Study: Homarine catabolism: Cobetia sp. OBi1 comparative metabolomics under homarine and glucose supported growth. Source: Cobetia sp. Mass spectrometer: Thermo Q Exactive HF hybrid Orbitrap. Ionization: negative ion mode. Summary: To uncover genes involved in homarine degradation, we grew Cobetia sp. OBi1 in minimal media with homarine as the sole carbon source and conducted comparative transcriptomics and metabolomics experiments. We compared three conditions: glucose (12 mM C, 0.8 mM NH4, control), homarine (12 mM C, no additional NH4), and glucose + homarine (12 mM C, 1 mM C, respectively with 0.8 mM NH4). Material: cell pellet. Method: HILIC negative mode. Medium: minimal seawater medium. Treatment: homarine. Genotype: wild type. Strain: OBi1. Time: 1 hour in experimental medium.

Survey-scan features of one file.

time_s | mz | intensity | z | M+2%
1158 | 180.077 | 4.1e4 | - | -
1158 | 154.959 | 4.1e4 | - | -
1158 | 176.057 | 4.1e4 | - | -
1158 | 178.073 | 4.1e4 | - | -
1158 | 109.003 | 3.9e4 | - | -
1158 | 155.036 | 3.9e4 | - | -
1158 | 167.057 | 3.8e4 | - | -
1158 | 203.057 | 3.8e4 | - | -
1158 | 199.062 | 3.8e4 | - | -
1158 | 241.085 | 3.5e4 | - | -
1158 | 112.051 | 3.5e4 | - | -
1158 | 156.041 | 3.4e4 | - | -
1158 | 164.065 | 3.4e4 | - | -
1158 | 84.044 | 3.4e4 | - | -
1158 | 207.088 | 3.4e4 | - | -
1158 | 255.100 | 3.3e4 | - | -
1158 | 220.084 | 3.3e4 | - | -
1158 | 206.068 | 3.1e4 | - | -
1158 | 96.044 | 3.0e4 | - | -
1158 | 229.084 | 3.0e4 | - | -
1158 | 136.014 | 3.0e4 | - | -
1158 | 226.074 | 2.9e4 | - | -
1158 | 215.068 | 2.8e4 | - | -
1159 | 214.081 | 1.8e5 | - | -
1159 | 210.059 | 1.8e5 | - | -
1159 | 141.000 | 1.5e5 | - | -
1159 | 100.003 | 9.8e4 | - | -
1159 | 151.051 | 8.5e4 | - | -
1159 | 93.020 | 8.2e4 | - | -
1159 | 158.046 | 6.5e4 | - | -
1159 | 135.067 | 5.2e4 | - | -
1159 | 141.066 | 5.0e4 | - | -
1159 | 215.094 | 4.2e4 | - | -
1159 | 188.094 | 3.9e4 | - | -
1159 | 162.030 | 3.5e4 | - | -
1159 | 217.073 | 3.3e4 | - | -
1159 | 61.009 | 3.2e4 | - | -
1159 | 124.059 | 3.1e4 | - | -
1159 | 139.062 | 3.1e4 | - | -
1159 | 61.005 | 3.1e4 | - | -
1159 | 164.057 | 3.0e4 | - | -
1159 | 196.936 | 2.8e4 | - | -
1159 | 244.084 | 2.8e4 | - | -
1159 | 240.089 | 2.8e4 | - | -
1159 | 94.994 | 2.7e4 | - | -
1160 | 122.967 | 1.3e5 | - | -
1160 | 157.011 | 8.1e4 | - | -
1160 | 61.017 | 7.3e4 | - | -
1162 | 171.019 | 4.9e4 | - | -
1162 | 212.133 | 4.8e4 | - | -
1162 | 158.072 | 4.3e4 | - | -
1162 | 227.455 | 4.2e4 | - | -
1162 | 124.001 | 3.0e4 | - | -
1162 | 224.906 | 2.9e4 | - | -
1163 | 311.169 | 7.0e4 | - | -
1163 | 172.051 | 3.8e4 | - | -
1163 | 125.071 | 3.5e4 | - | -
1163 | 148.062 | 2.9e4 | - | -
1163 | 190.062 | 2.8e4 | - | -
1163 | 134.046 | 2.6e4 | - | -
1164 | 107.037 | 5.3e4 | - | -
1164 | 155.046 | 4.9e4 | - | -
1164 | 182.057 | 3.4e4 | - | -
1164 | 85.003 | 2.9e4 | - | -
1165 | 98.966 | 1.5e5 | - | -
1165 | 320.896 | 3.6e4 | - | -
1166 | 227.458 | 4.0e4 | - | -
1167 | 100.998 | 4.1e4 | - | -
1167 | 124.014 | 2.8e4 | - | -
1168 | 212.874 | 3.9e4 | - | -
1168 | 78.972 | 3.1e4 | - | -
1168 | 254.920 | 2.7e4 | - | -
1168 | 188.082 | 2.6e4 | - | -
1169 | 140.985 | 4.4e4 | - | -
1169 | 143.071 | 2.8e4 | - | -
1169 | 84.044 | 2.6e4 | - | -
1170 | 61.002 | 9.6e4 | - | -
1170 | 283.629 | 3.5e4 | - | -
1170 | 158.943 | 3.3e4 | - | -
1171 | 117.020 | 5.2e4 | - | -
1171 | 196.062 | 4.4e4 | - | -
1171 | 156.996 | 2.8e4 | - | -
1173 | 207.088 | 2.7e4 | - | -
1175 | 169.098 | 2.7e4 | - | -
1176 | 61.017 | 4.2e4 | - | -
1176 | 211.074 | 2.8e4 | - | -
1177 | 61.004 | 4.5e4 | - | -
1177 | 135.038 | 3.6e4 | - | -
1177 | 158.055 | 2.7e4 | - | -
1178 | 227.455 | 3.6e4 | - | -
1178 | 132.029 | 3.3e4 | - | -
1179 | 235.121 | 3.5e4 | - | -
1179 | 358.881 | 3.3e4 | - | -
1181 | 212.131 | 4.4e4 | - | -
1181 | 211.280 | 4.0e4 | - | -
1181 | 153.066 | 2.6e4 | - | -
1182 | 227.458 | 3.5e4 | - | -
1184 | 310.902 | 2.6e4 | - | -
1185 | 94.963 | 2.7e4 | - | -
1185 | 61.010 | 2.7e4 | - | -
